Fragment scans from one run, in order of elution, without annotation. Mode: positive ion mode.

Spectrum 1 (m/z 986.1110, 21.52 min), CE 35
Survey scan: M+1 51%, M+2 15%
strong (>30%): 798.884
weak (<5%): 337.062 780.896

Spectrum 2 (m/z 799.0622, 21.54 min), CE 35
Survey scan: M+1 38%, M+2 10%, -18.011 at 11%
strong (>30%): 337.012
medium (5-30%): 273.041 319.023 338.019 463.062 780.968
weak (<5%): 235.019 245.029 247.117 275.038 300.986 444.970 782.036

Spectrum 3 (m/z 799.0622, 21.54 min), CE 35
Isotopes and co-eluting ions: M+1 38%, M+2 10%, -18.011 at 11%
strong (>30%): 337.062
medium (5-30%): 272.988 319.010 338.040 780.928
weak (<5%): 235.110 245.087 275.064 301.067 444.983 463.075 762.916 781.992

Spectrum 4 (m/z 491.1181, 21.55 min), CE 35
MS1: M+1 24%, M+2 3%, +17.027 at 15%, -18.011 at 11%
strong (>30%): 473.042
medium (5-30%): 321.147 474.143
weak (<5%): 147.039 327.179 420.219

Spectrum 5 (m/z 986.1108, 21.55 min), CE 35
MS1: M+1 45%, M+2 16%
strong (>30%): 798.904
weak (<5%): 337.149 781.034

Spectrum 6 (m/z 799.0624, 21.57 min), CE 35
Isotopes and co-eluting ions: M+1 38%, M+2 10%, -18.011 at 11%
strong (>30%): 337.051
medium (5-30%): 272.963 275.068 318.969 338.013 463.052 780.902
weak (<5%): 235.123 245.108 247.163 301.031 445.009 781.863

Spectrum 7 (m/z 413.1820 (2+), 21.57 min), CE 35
strong (>30%): 390.402 404.334
medium (5-30%): 391.320 396.240 399.186 399.877 738.180 739.181
weak (<5%): 182.065 249.073 381.152 381.936 395.504 397.151 405.244 633.195 644.276 678.188

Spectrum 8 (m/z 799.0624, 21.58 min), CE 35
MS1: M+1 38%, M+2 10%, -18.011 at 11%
strong (>30%): 337.056
medium (5-30%): 273.035 318.985 338.017 463.063 780.999
weak (<5%): 235.074 245.160 246.992 275.118 290.977 301.118 339.129 445.000 762.878 781.988

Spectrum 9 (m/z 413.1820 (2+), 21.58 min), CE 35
strong (>30%): 390.223 390.896 399.375 404.337
medium (5-30%): 249.145 381.327 396.229 405.234 644.224 738.148 739.186
weak (<5%): 120.154 182.077 269.041 286.040 322.845 373.155 376.196 391.699 395.168 397.261 400.323 540.357 645.126 678.206 679.210 706.223 740.277

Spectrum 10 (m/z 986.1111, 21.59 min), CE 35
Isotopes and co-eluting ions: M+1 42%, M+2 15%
strong (>30%): 798.911
medium (5-30%): 337.160 781.068

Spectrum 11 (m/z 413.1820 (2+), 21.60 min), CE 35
strong (>30%): 390.262 390.876 399.152 404.207
medium (5-30%): 249.110 381.376 396.217 399.892 404.839 644.197 678.179 738.196 739.178
weak (<5%): 120.150 165.115 182.054 286.144 322.617 382.375 395.377 397.275 540.436 679.291 706.263 740.210

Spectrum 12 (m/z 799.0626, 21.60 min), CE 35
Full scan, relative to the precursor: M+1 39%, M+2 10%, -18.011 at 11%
strong (>30%): 337.018
medium (5-30%): 273.074 275.103 319.010 338.039 463.033 780.906
weak (<5%): 235.031 245.001 247.157 301.050 444.986 781.993

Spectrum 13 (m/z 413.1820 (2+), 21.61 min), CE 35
strong (>30%): 390.386 404.321
medium (5-30%): 249.163 381.404 391.358 396.220 399.196 399.839 738.136 739.220
weak (<5%): 182.160 286.162 322.716 376.466 382.423 395.461 397.275 405.434 540.314 644.217 678.230

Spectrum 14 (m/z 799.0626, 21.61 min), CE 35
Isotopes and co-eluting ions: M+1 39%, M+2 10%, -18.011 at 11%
strong (>30%): 337.045
medium (5-30%): 319.104 338.013 463.139 781.051
weak (<5%): 235.048 245.043 247.030 263.053 273.012 275.020 301.131 339.000 445.029 762.863 782.038

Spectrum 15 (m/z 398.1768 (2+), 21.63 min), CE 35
strong (>30%): 369.848 375.377
medium (5-30%): 346.806 376.309 384.197 384.817 389.298 614.160
weak (<5%): 182.016 219.078 370.772 378.207 615.181

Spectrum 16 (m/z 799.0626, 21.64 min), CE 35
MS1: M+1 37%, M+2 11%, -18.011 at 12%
strong (>30%): 336.992
medium (5-30%): 273.094 274.955 318.972 338.115 780.896
weak (<5%): 235.065 245.041 301.073 444.999 463.119 781.919

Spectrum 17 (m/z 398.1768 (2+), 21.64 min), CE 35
strong (>30%): 369.842 375.330
medium (5-30%): 376.309 384.231 384.907 389.110 614.179
weak (<5%): 182.077 219.032 346.729 347.411 370.872 378.131 389.886 615.257

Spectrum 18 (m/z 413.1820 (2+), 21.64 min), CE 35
strong (>30%): 390.367 399.377 404.154
medium (5-30%): 249.081 396.214 404.807 644.231 738.215 739.223
weak (<5%): 182.152 286.203 322.645 369.816 376.491 381.214 381.827 395.384 397.156 540.290 678.259

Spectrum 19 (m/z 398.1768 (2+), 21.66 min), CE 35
strong (>30%): 369.750 375.395
medium (5-30%): 346.910 370.364 376.239 384.328 614.186
weak (<5%): 182.089 219.124 378.227 389.286 615.250

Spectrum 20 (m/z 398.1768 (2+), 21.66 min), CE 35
strong (>30%): 369.842 375.340
medium (5-30%): 376.291 384.190 384.816 614.158
weak (<5%): 182.063 219.104 346.693 370.861 378.113 389.056 389.863 615.181

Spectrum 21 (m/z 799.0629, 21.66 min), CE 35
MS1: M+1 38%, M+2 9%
strong (>30%): 337.064
medium (5-30%): 273.104 275.113 319.004 338.053 463.026 780.169 780.961
weak (<5%): 234.981 245.011 247.153 263.073 299.149 300.075 301.106 445.005 538.211 539.216 781.988

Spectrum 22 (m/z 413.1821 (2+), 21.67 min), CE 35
strong (>30%): 390.265 390.891 399.378 404.321
medium (5-30%): 249.090 381.190 396.161 400.399 405.333 499.572 644.181 678.242 738.176 739.134
weak (<5%): 182.064 286.146 322.700 376.464 378.318 381.895 394.981 397.301 403.205 461.799 498.666 645.306 692.025 740.262

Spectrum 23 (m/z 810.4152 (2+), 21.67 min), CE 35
strong (>30%): 680.120 736.386 737.004 802.021 1164.467
medium (5-30%): 665.850 666.623 722.403 723.061 727.738 787.794 788.585 793.555 801.358 994.459 1065.432 1066.512 1165.505 1221.528 1222.474
weak (<5%): 308.305 439.172 456.220 681.532 792.777 995.432 1166.525 1358.585

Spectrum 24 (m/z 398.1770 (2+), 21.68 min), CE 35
strong (>30%): 375.410
medium (5-30%): 369.701 370.429 384.334 614.248
weak (<5%): 182.131 219.151 346.708 378.277 389.379

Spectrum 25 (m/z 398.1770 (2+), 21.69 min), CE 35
strong (>30%): 369.864 375.392
medium (5-30%): 376.362 384.394 389.258 614.208
weak (<5%): 182.125 219.088 346.726 370.905 378.166 615.220

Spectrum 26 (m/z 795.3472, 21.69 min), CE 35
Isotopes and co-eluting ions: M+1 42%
strong (>30%): 299.159 537.173 778.189 779.268
medium (5-30%): 271.185 273.212 300.181 338.196 378.249 396.179 519.178 538.169 540.215 541.226 557.255 558.323 648.193 658.155 676.189 760.237 767.195 777.473
weak (<5%): 254.056 282.128 438.097 460.242 677.204 761.169

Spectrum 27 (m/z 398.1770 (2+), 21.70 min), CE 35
strong (>30%): 369.667 375.252 375.889
medium (5-30%): 346.886 370.381 384.363 389.099 614.170
weak (<5%): 136.104 182.034 219.084 286.243 343.238 378.198 385.361 389.884 615.244 676.152

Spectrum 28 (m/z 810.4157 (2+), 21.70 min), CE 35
strong (>30%): 680.091 736.617 801.844
medium (5-30%): 666.155 722.588 788.097 802.535 1065.435 1164.425 1165.442 1221.521
weak (<5%): 308.202 456.189 727.593 793.142 793.929 994.391 1066.415 1166.601 1222.518

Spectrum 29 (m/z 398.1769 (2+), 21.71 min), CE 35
strong (>30%): 369.886 375.382
medium (5-30%): 346.814 384.373 614.237
weak (<5%): 182.009 219.099 370.859 376.311 378.286 389.279 615.201

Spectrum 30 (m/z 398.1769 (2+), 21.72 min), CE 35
strong (>30%): 369.882 375.342
medium (5-30%): 376.334 384.295 614.152
weak (<5%): 182.176 219.036 346.659 347.473 370.910 378.213 384.972 389.048 389.858 615.195

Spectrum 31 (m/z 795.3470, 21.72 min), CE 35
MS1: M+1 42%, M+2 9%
strong (>30%): 299.124 537.142 778.173 779.141
medium (5-30%): 271.101 273.184 300.176 378.223 396.242 519.234 538.198 540.209 541.278 557.222 558.377 648.179 658.070 676.175 760.183 761.319 767.211 777.472
weak (<5%): 338.250 397.250 539.585 641.022 677.325 768.300

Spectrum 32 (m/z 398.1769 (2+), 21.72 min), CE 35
strong (>30%): 369.854 375.193 375.833
medium (5-30%): 346.909 384.403 389.107 614.175
weak (<5%): 136.118 182.097 219.133 338.740 343.197 370.917 378.212 389.816 615.250

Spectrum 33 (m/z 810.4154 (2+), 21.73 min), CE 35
strong (>30%): 666.025 680.037 736.291 736.992 801.789 1164.461
medium (5-30%): 308.247 680.869 722.552 728.053 787.819 788.615 793.575 802.532 994.378 1065.378 1066.452 1165.467 1166.454 1221.542 1222.539
weak (<5%): 438.943 456.296 609.527 723.532 792.748 1067.557 1358.686

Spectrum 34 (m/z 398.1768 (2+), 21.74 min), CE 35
strong (>30%): 369.685 375.199 375.837
medium (5-30%): 346.942 370.344 384.376 389.144 614.213
weak (<5%): 182.155 219.070 343.179 361.265 378.243 389.869 615.240

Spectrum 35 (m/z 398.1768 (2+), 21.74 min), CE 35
strong (>30%): 369.833 375.371
medium (5-30%): 376.322 384.398 389.285 614.219
weak (<5%): 182.160 219.055 346.671 370.812 378.272 615.187

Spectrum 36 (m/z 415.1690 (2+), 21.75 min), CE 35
strong (>30%): 293.182 401.172 401.861 536.056 537.182 682.196 710.138
medium (5-30%): 120.152 175.066 220.219 248.082 265.388 266.123 267.219 276.058 294.227 390.426 396.136 399.367 404.036 404.638 406.592 538.179 563.235 655.302 683.230 711.223 712.333

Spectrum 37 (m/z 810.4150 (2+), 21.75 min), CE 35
strong (>30%): 680.022 736.343 736.962 1164.433
medium (5-30%): 665.807 666.514 681.087 722.324 723.072 727.645 738.063 788.078 789.088 793.532 801.736 994.372 1065.411 1066.360 1165.388 1166.547 1221.419 1222.480
weak (<5%): 308.186 438.855 456.248 792.669 995.450 1223.487

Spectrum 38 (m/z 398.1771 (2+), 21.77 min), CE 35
strong (>30%): 369.768 375.387
medium (5-30%): 346.847 370.376 376.262 384.176 384.842 389.275 614.214
weak (<5%): 182.163 219.127 307.780 378.263 537.189

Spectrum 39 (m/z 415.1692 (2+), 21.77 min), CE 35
strong (>30%): 266.169 293.140 401.152 401.865 536.037 537.198 538.201 682.225 710.192
medium (5-30%): 120.025 175.141 220.140 248.154 267.184 276.149 294.151 313.375 378.744 390.419 399.354 404.120 406.257 563.183 637.179 655.204 683.198 711.219 712.262

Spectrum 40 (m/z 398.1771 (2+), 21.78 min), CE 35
strong (>30%): 369.633 375.376
medium (5-30%): 346.900 370.375 376.392 384.367 389.488 614.145
weak (<5%): 182.176 219.031 378.263 385.332 537.148 615.270 682.145 710.184

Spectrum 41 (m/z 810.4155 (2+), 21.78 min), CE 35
strong (>30%): 736.609
medium (5-30%): 665.808 666.480 679.802 680.477 722.584 737.573 787.804 788.503 793.129 801.964 1065.398 1164.345 1165.388 1221.459 1222.449
weak (<5%): 308.201 681.581 723.559 728.080 794.076 801.296 994.437 995.367 1066.504 1166.488

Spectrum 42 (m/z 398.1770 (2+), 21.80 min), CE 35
strong (>30%): 369.835 375.379 384.493
medium (5-30%): 259.098 376.268 537.190 614.210 682.219 683.270 710.186 711.245
weak (<5%): 182.086 219.043 232.146 346.635 347.403 383.761 389.110 389.805 535.967 538.256 615.194 712.302

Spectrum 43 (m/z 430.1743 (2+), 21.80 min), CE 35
strong (>30%): 407.415 421.344 772.151
medium (5-30%): 249.047 269.206 293.172 339.798 373.072 398.305 408.305 412.183 413.182 416.174 416.836 565.150 591.246 712.241 773.145 774.198
weak (<5%): 182.089 286.129 386.440 422.329 487.197 566.157 567.192 678.093 740.210

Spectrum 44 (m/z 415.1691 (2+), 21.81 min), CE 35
strong (>30%): 293.146 401.417 537.176 682.302 710.156
medium (5-30%): 120.062 220.173 248.139 266.048 267.170 275.944 294.176 386.798 390.352 392.208 392.987 402.297 404.425 406.903 536.107 538.235 563.142 655.125 683.227 684.233 711.193 712.147
weak (<5%): 175.136

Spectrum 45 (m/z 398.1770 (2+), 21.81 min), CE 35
strong (>30%): 369.877 375.406 384.139 537.152 682.204 710.129
medium (5-30%): 232.172 259.123 346.917 376.333 384.834 389.344 536.082 538.199 614.238 683.288 711.238
weak (<5%): 182.188 214.101 242.109 260.232 370.770 374.633 378.269 563.240 615.302 655.175 712.321

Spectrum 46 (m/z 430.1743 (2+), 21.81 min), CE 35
strong (>30%): 407.358 416.325 421.309 772.123
medium (5-30%): 249.036 269.100 339.626 373.122 398.399 412.237 565.134 712.150 773.167
weak (<5%): 182.141 265.987 286.155 293.168 370.847 386.453 413.286 566.093 567.176 574.109 591.121 678.122 740.075 741.178 774.242

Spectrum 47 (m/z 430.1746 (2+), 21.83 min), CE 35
strong (>30%): 407.368 421.308 772.119
medium (5-30%): 249.099 269.110 339.694 373.180 398.416 408.315 412.285 416.350 712.182 740.243 773.186
weak (<5%): 162.067 182.115 286.220 293.189 299.230 413.231 417.249 422.270 487.152 565.129 574.239 591.195 678.199 774.192

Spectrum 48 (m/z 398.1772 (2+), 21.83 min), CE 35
strong (>30%): 259.141 375.412 384.195 384.850 537.154 682.282 710.140 711.205
medium (5-30%): 186.245 214.068 232.070 233.107 242.076 345.230 346.726 369.676 370.417 374.400 376.249 389.368 536.056 538.201 563.167 614.201 655.188 683.261 712.319
weak (<5%): 260.154

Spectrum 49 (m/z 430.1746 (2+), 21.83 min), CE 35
strong (>30%): 407.417 421.342 772.212
medium (5-30%): 182.082 249.034 269.253 286.138 339.768 373.117 398.447 408.257 412.241 416.409 565.177 712.174 740.135 773.204 774.242
weak (<5%): 162.077 293.184 386.865 413.289 487.121 566.214 567.126 591.178 660.244 678.190

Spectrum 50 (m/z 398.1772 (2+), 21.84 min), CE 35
strong (>30%): 259.099 369.845 375.353 384.157 384.860 537.202 682.202 710.150 711.189
medium (5-30%): 186.214 214.157 231.942 242.125 345.206 346.551 389.313 536.042 538.199 563.253 614.237 655.186 683.226 684.291 712.202
weak (<5%): 233.170 260.273 361.550 376.320

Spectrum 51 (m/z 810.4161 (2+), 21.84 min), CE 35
strong (>30%): 679.826 680.458 736.308 736.955 788.170 801.803 1164.406
medium (5-30%): 665.824 666.438 722.317 723.046 793.251 793.937 802.498 994.361 1065.461 1066.402 1165.421 1221.514 1222.461
weak (<5%): 308.248 456.176 555.276 727.648 728.537 995.376 1166.599 1358.577

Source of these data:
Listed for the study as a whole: Jatropha curcas, blank sample
Mass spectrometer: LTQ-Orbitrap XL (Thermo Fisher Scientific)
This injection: isolate: KDRI2022_SE15_JC0004; tissue: fruit; dev stage: stage 4; organism: Jatropha curcas
Data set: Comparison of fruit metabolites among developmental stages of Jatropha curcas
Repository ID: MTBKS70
